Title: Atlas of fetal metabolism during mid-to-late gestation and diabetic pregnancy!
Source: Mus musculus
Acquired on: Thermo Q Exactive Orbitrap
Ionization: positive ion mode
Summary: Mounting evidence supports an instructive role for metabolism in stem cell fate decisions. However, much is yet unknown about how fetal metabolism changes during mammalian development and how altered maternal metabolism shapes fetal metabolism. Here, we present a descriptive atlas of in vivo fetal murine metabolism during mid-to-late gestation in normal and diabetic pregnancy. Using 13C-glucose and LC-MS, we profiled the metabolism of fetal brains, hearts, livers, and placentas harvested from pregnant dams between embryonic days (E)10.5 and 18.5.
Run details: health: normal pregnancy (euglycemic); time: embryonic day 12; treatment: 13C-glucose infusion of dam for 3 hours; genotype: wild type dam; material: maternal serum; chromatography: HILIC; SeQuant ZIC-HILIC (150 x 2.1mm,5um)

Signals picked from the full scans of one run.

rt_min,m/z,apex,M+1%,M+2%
8.03,164.0915,1.3e5,-,-
8.03,262.0499,1.0e5,-,-
8.03,820.8654,8.3e4,61,-
8.03,276.1951,7.6e4,-,-
8.03,683.0626,7.4e4,-,-
8.03,222.0790,7.1e4,-,-
8.03,315.0196,6.2e4,-,-
8.03,116.1071,5.8e4,-,-
8.03,607.2749,4.0e4,-,-
8.03,102.0553,3.7e4,-,-
8.03,151.0702,3.4e4,-,-
8.03,983.4527,3.0e4,-,-
8.03,329.0040,2.9e4,-,-
8.03,357.2317,2.2e4,-,-
8.09,176.1637,1.6e5,-,-
8.09,176.0945,1.5e5,-,-
8.09,506.1392,1.1e5,35,-
8.09,685.0465,9.0e4,-,-
8.09,168.0434,8.2e4,-,-
8.09,351.2115,7.9e4,37,-
8.09,384.1137,6.9e4,-,-
8.09,176.0921,6.7e4,-,-
8.09,687.0434,5.8e4,-,-
8.09,220.0812,3.6e4,-,-
8.09,114.0551,3.2e4,-,-
8.09,159.0536,2.7e4,-,-
8.14,387.1895,2.0e5,28,-
8.14,176.0766,2.0e5,21,-
8.14,113.0711,1.6e5,-,-
8.14,351.1976,1.6e5,37,-
8.14,176.1107,1.3e5,-,-
8.14,133.0970,4.8e4,-,-
8.14,176.1189,4.6e4,-,-
8.14,70.0651,4.5e4,-,-
8.14,399.1435,3.7e4,-,-
8.14,115.0866,3.0e4,-,-
8.14,285.1188,2.9e4,-,-
8.14,114.0744,2.8e4,-,-
8.14,158.0921,2.4e4,-,-
8.14,212.0703,2.1e4,-,-
8.14,168.0686,2.1e4,-,-
8.14,204.0862,2.1e4,-,-
8.14,160.0730,2.0e4,-,-
8.14,130.0974,1.5e4,-,-
8.19,198.0845,2.7e5,21,-
8.19,176.1276,2.1e5,21,-
8.19,176.0415,2.1e5,21,-
8.19,176.1663,1.2e5,-,-
8.19,176.1092,6.6e4,-,-
8.19,176.1130,5.1e4,-,-
8.19,176.0721,4.0e4,-,-
8.19,214.0585,3.6e4,-,-
8.19,212.0645,3.4e4,-,-
8.19,159.0979,3.0e4,-,-
8.19,159.0237,2.9e4,-,-
8.19,176.0891,2.9e4,-,-
8.19,373.1625,2.5e4,-,-
8.19,184.1330,1.7e4,-,-
8.19,217.0466,1.6e4,-,-
8.25,176.0553,2.8e5,6,-
8.25,134.0446,1.6e5,10,-
8.25,376.9921,1.2e5,-,-
8.25,176.0797,8.0e4,-,-
8.25,378.9888,6.4e4,-,-
8.25,119.0897,4.4e4,-,-
8.25,380.9878,4.0e4,-,-
8.25,212.0810,4.0e4,-,-
8.25,711.0097,3.5e4,-,-
8.25,713.0090,3.3e4,-,-
8.25,156.0976,2.2e4,-,-
8.25,151.1115,1.7e4,-,-
8.25,144.1017,1.7e4,-,-
8.25,118.0686,1.2e4,-,-
8.25,117.0700,1.2e4,-,-
8.25,271.1029,1.2e4,-,-
8.30,158.0446,4.1e4,-,-
8.30,212.1088,3.5e4,-,-
8.30,704.0171,3.3e4,-,-
8.30,195.0875,3.0e4,-,-
8.30,270.0999,2.2e4,-,-
8.30,298.0517,2.1e4,-,-
8.30,212.1112,2.1e4,-,-
8.30,245.1125,2.0e4,-,-
8.30,313.1232,1.9e4,-,-
8.30,150.1122,1.7e4,-,-
8.30,706.0141,1.6e4,-,-
8.30,263.1593,1.5e4,-,-
8.30,156.0825,1.4e4,-,-
8.36,106.0865,2.6e5,5,-
8.36,310.1123,1.5e5,-,-
8.36,88.1125,6.4e4,-,-
8.36,311.1156,5.6e4,-,-
8.36,312.1190,3.7e4,-,-
8.36,190.0469,3.6e4,-,-
8.36,98.9845,3.3e4,-,-
8.36,198.0371,3.2e4,-,-
8.36,316.1324,3.1e4,-,-
8.36,134.0809,2.8e4,-,-
8.36,226.0373,2.0e4,-,-
8.36,150.0581,1.7e4,-,-
8.36,423.1816,1.5e4,-,-
8.36,418.1538,1.4e4,-,-
8.36,216.9843,1.2e4,-,-
8.36,561.1015,1.2e4,-,-
8.36,387.9702,1.1e4,-,-
8.42,144.9820,2.0e5,5,43
8.42,315.1574,1.7e5,13,-
8.42,279.1283,1.7e5,25,-
8.42,205.0816,1.6e5,-,-
8.42,360.1488,1.2e5,14,-
8.42,349.0165,1.1e5,-,-
8.42,253.0077,9.8e4,-,-
8.42,371.9962,9.7e4,-,-
8.42,231.0260,8.5e4,-,-
8.42,248.0522,6.6e4,-,-
8.42,298.1001,5.8e4,29,-
8.42,195.0021,5.2e4,-,-
8.42,116.0108,2.7e4,-,-
8.42,156.1017,1.7e4,-,-
8.42,176.9612,1.6e4,-,-
8.42,243.1369,1.6e4,-,-
8.42,470.1423,1.5e4,-,-
8.42,165.0673,1.3e4,-,-
8.42,393.9778,1.2e4,-,-
8.42,107.0705,1.2e4,-,-
8.42,76.0762,1.2e4,-,-
8.47,305.1446,1.4e5,30,-
8.47,195.0423,8.4e4,-,-
8.47,146.0268,4.7e4,-,-
8.47,343.1223,4.0e4,-,-
8.47,332.1554,3.1e4,-,-
8.47,381.0783,2.8e4,-,-
8.47,172.0713,2.5e4,-,-
8.47,342.2012,2.3e4,-,-
8.47,382.1992,2.1e4,-,-
8.47,325.1120,2.1e4,-,-
8.47,156.1286,2.0e4,-,-
8.47,274.9894,2.0e4,-,-
8.47,210.0607,1.3e4,-,-
8.53,365.1043,2.2e5,13,-
8.53,326.1258,1.1e5,29,16
8.53,231.0969,3.3e4,-,-
8.53,214.0143,2.9e4,-,-
8.53,168.0288,2.5e4,-,-
8.53,156.0547,2.3e4,-,-
8.53,156.0250,2.2e4,-,-
8.53,179.0763,2.1e4,-,-
8.53,156.0832,1.7e4,-,-
8.53,233.0263,1.7e4,-,-
8.53,381.1492,1.2e4,-,-
8.53,194.1019,1.2e4,-,-
8.53,104.0429,1.2e4,-,-
8.53,235.0556,1.1e4,-,-
8.53,173.1168,9.1e3,-,-
8.58,126.1025,1.7e5,7,-
8.58,263.0128,6.9e4,-,-
8.58,234.0246,5.1e4,-,-
8.58,175.0824,3.9e4,-,-
8.58,191.0659,3.7e4,-,-
8.58,296.1055,3.2e4,-,-
8.58,174.0394,2.5e4,-,-
8.58,183.0965,2.4e4,-,-
8.58,109.0762,1.9e4,-,-
8.58,260.0525,1.6e4,-,-
8.58,236.9978,1.3e4,-,-
8.58,428.0353,1.3e4,-,-
8.58,277.1383,1.2e4,-,-
8.58,219.0464,9.6e3,-,-
8.58,104.0592,9.0e3,-,-
8.58,325.1425,8.9e3,-,-
8.64,329.2003,2.4e5,10,-
8.64,235.0919,8.6e4,17,-
8.64,371.1858,4.1e4,-,-
8.64,255.0080,4.0e4,-,-
8.64,280.0338,2.6e4,-,-
8.64,136.0966,2.6e4,-,-
8.64,157.0736,2.6e4,-,-
8.64,263.0070,1.8e4,-,-
8.64,166.0642,1.6e4,-,-
8.64,156.0711,1.5e4,-,-
8.64,171.0996,1.3e4,-,-
8.64,275.1702,1.3e4,-,-
8.64,104.0993,9.2e3,-,-
8.70,372.1891,2.6e5,-,-
8.70,377.1445,2.5e5,-,-
8.70,326.1903,1.1e5,25,25
8.70,393.1184,5.1e4,-,-
8.70,376.1413,5.0e4,-,-
8.70,534.2678,4.0e4,38,-
8.70,245.0738,3.7e4,-,-
8.70,330.0720,2.4e4,-,-
8.70,588.2319,2.3e4,-,-
8.70,161.1281,2.2e4,-,-
8.70,205.0593,1.8e4,-,-
8.70,189.1231,1.6e4,-,-
8.70,156.0698,1.6e4,-,-
8.70,178.0583,1.5e4,-,-
8.70,89.0713,1.5e4,-,-
8.70,262.1501,1.5e4,-,-
8.70,246.0772,1.3e4,-,-
8.70,273.1434,1.3e4,-,-
8.70,189.1018,1.2e4,-,-
8.70,405.1983,1.0e4,-,-
8.70,216.0660,9.7e3,-,-
8.70,275.0903,8.4e3,-,-
8.75,331.1465,2.8e5,31,16
8.75,400.1438,2.1e5,16,-
8.75,202.0682,2.0e5,22,14
8.75,312.1747,2.0e5,-,-
8.75,250.0503,1.3e5,-,-
8.75,291.1542,1.3e5,28,-
8.75,217.1542,7.9e4,-,-
8.75,337.1665,6.9e4,-,-
8.75,193.0943,6.9e4,-,-
8.75,422.1256,6.6e4,19,-
8.75,269.1044,6.2e4,-,-
8.75,147.1125,5.6e4,-,-
8.75,314.1813,5.5e4,-,-
8.75,261.1203,4.0e4,-,-
8.75,208.0885,4.0e4,-,-
8.75,146.1650,3.6e4,-,-
8.75,347.1205,3.6e4,-,-
8.75,209.0684,3.4e4,-,-
8.75,297.1740,2.9e4,-,-
8.75,212.1322,2.8e4,-,-
8.75,334.1564,2.8e4,-,-
8.75,382.1331,2.5e4,-,-
8.75,128.9534,2.2e4,-,-
8.75,218.0421,2.2e4,-,-
8.75,243.0945,1.9e4,-,-
8.75,219.1444,1.8e4,-,-
8.75,122.0063,1.7e4,-,-
8.75,212.1485,1.7e4,-,-
8.75,137.9836,1.6e4,-,-
8.75,190.0496,1.4e4,-,-
8.75,391.9599,1.1e4,-,-
8.75,452.3203,1.1e4,-,-
8.75,294.1642,1.1e4,-,-
8.75,144.9273,9.2e3,-,-
8.75,137.1323,8.9e3,-,-
8.81,353.1909,1.4e5,38,18
8.81,190.9923,9.6e4,-,-
8.81,264.0882,7.6e4,-,-
8.81,279.0582,4.0e4,-,-
8.81,265.0910,4.0e4,-,-
8.81,359.2107,4.0e4,-,-
8.81,232.1399,3.9e4,-,-
8.81,520.2521,3.5e4,42,-
8.81,266.0941,2.4e4,-,-
8.81,220.0032,2.1e4,-,-
8.81,141.1132,1.7e4,-,-
8.81,125.0378,1.1e4,-,-
8.87,203.0523,2.0e5,14,-
8.87,276.1547,1.9e5,-,-
8.87,164.0080,9.6e4,-,-
8.87,219.1334,4.7e4,-,-
8.87,233.1491,3.3e4,-,-
8.87,353.1134,1.9e4,-,-
8.87,219.0262,1.6e4,-,-
8.92,223.0743,2.0e5,14,-
8.92,229.1121,1.0e5,-,-
8.92,262.1027,5.2e4,-,-
8.92,226.1020,3.9e4,-,-
8.92,245.0561,3.0e4,-,-
8.92,257.1525,1.9e4,-,-
8.92,401.2464,1.5e4,-,-
8.92,202.1435,1.4e4,-,-
8.98,438.1706,9.4e4,-,-
8.98,212.1264,8.0e4,-,-
8.98,90.0918,4.5e4,-,-
8.98,244.0786,4.0e4,-,-
8.98,440.1773,3.9e4,-,-
8.98,251.0691,3.3e4,-,-
8.98,240.1183,2.6e4,-,-
8.98,206.0663,2.5e4,-,-
8.98,335.0729,2.3e4,-,-
8.98,282.1176,1.7e4,-,-
8.98,290.2682,1.6e4,-,-
9.04,176.9612,1.2e5,-,-
9.04,324.1280,3.0e4,-,-
9.04,385.1265,2.8e4,-,-
9.04,177.1116,1.9e4,-,-
9.04,231.1160,1.5e4,-,-
9.09,351.1865,2.6e5,31,-
9.09,122.0271,1.7e5,-,-
9.09,438.8413,1.3e5,40,-
9.09,414.8832,1.3e5,12,-
9.09,416.8594,1.2e5,-,-
9.09,256.9272,1.2e5,-,-
9.09,433.8859,1.2e5,-,-
9.09,336.8932,1.1e5,-,-
9.09,353.9197,1.0e5,-,-
9.09,357.2065,6.9e4,-,-
9.09,212.1052,6.7e4,-,-
9.09,218.9426,4.8e4,-,-
9.09,273.9537,3.6e4,-,-
9.09,120.9662,3.6e4,-,-
9.09,531.8626,3.6e4,-,-
9.09,654.7681,3.6e4,-,-
9.09,436.8776,3.2e4,-,-
9.09,514.8360,2.8e4,-,-
9.09,536.8183,2.8e4,-,-
9.09,98.9846,2.7e4,-,-
9.09,414.8960,2.2e4,-,-
9.09,256.8984,1.6e4,-,-
9.09,256.1746,1.4e4,-,-
9.15,358.8751,1.1e5,-,-
9.15,240.9244,8.8e4,-,-
9.15,212.1770,8.4e4,-,-
9.15,471.2173,5.5e4,-,-
9.15,430.8607,4.5e4,-,-
9.15,528.8375,3.9e4,-,-
9.15,477.2375,2.8e4,-,-
9.15,676.7499,2.4e4,-,-
9.15,256.2628,2.3e4,-,-
9.15,123.0553,1.9e4,-,-
9.15,264.0710,1.6e4,-,-
9.15,203.1833,1.6e4,-,-
9.15,168.0960,1.5e4,-,-
9.15,166.0860,1.4e4,-,-
9.15,198.1121,1.4e4,-,-
9.20,74.0970,2.0e5,-,-
9.20,278.9091,1.1e5,-,-
9.20,204.1227,8.7e4,-,-
9.20,338.9009,5.9e4,-,-
9.20,193.9879,4.3e4,-,-
9.20,436.8648,4.0e4,-,-
9.20,357.9329,3.2e4,-,-
9.20,198.0758,3.2e4,-,-
9.20,478.8339,3.1e4,-,-
9.20,472.2208,3.0e4,-,-
9.20,172.0965,2.2e4,-,-
9.20,143.0813,1.8e4,-,-
9.20,261.0366,1.7e4,-,-
9.20,136.0426,1.5e4,-,-
9.26,310.1123,9.0e4,-,-
9.26,192.1592,8.6e4,-,-
9.26,353.1332,5.3e4,-,-
9.26,162.1122,3.9e4,-,-
9.26,201.1593,3.6e4,-,-
9.26,212.1152,2.9e4,-,-
9.26,160.1330,2.9e4,-,-
9.26,373.9104,2.2e4,-,-
9.26,212.0730,2.0e4,-,-
9.26,777.2333,1.9e4,-,-
9.26,246.1330,1.7e4,-,-
9.32,248.0759,1.6e5,24,14
9.32,332.0530,3.9e4,-,-
9.32,777.3458,3.5e4,-,-
9.32,380.8568,3.4e4,-,-
9.32,756.3352,2.5e4,-,-
9.32,169.1333,2.0e4,-,-
9.32,205.1544,2.0e4,-,-
9.32,128.0706,1.8e4,-,-
9.37,301.1694,1.7e5,-,-
9.37,291.1543,1.2e5,-,-
9.37,520.2523,8.1e4,-,-
9.37,298.1593,7.7e4,27,-
9.37,441.1438,4.6e4,-,-
9.37,292.1577,4.4e4,-,-
9.37,257.1524,4.0e4,-,-
9.37,548.2578,4.0e4,-,-
9.37,457.1292,3.6e4,-,-
9.37,297.1740,3.3e4,-,-
9.37,316.9603,2.2e4,-,-
9.37,275.9337,1.9e4,-,-
9.37,189.1230,1.5e4,-,-
9.42,331.1466,1.4e5,31,15
9.42,205.1180,8.9e4,-,-
9.42,291.1293,6.7e4,-,-
9.42,429.1236,6.2e4,33,-
9.42,337.3368,4.3e4,-,-
9.42,337.1541,3.7e4,-,-
9.42,192.1671,1.5e4,-,-
9.42,228.2318,1.5e4,-,-
9.48,318.1764,2.6e4,-,-
9.48,284.1961,1.7e4,-,-
9.48,316.0828,1.4e4,-,-
9.53,231.0106,2.5e4,-,-
9.59,104.1187,4.9e4,-,-
9.59,427.0940,4.6e4,-,-
9.59,104.1353,3.7e4,-,-
9.59,104.1103,2.0e4,-,-
9.59,432.2367,1.5e4,-,-
9.59,136.0425,1.4e4,-,-
9.59,177.9573,1.2e4,-,-
9.64,265.1111,9.3e4,14,-
9.64,300.9829,3.4e4,-,-
9.64,173.0919,1.2e4,-,-
9.70,221.1490,7.5e4,-,-
9.70,198.9431,5.9e4,-,-
9.70,278.0628,3.6e4,-,-
9.70,283.0182,2.5e4,-,-
9.70,297.9158,1.9e4,-,-
9.70,261.0365,1.8e4,-,-
9.70,139.0500,8.9e3,-,-
9.76,273.1473,7.1e4,-,-
9.76,212.1052,4.1e4,-,-
9.76,158.9218,3.3e4,-,-
9.76,300.8909,3.3e4,-,-
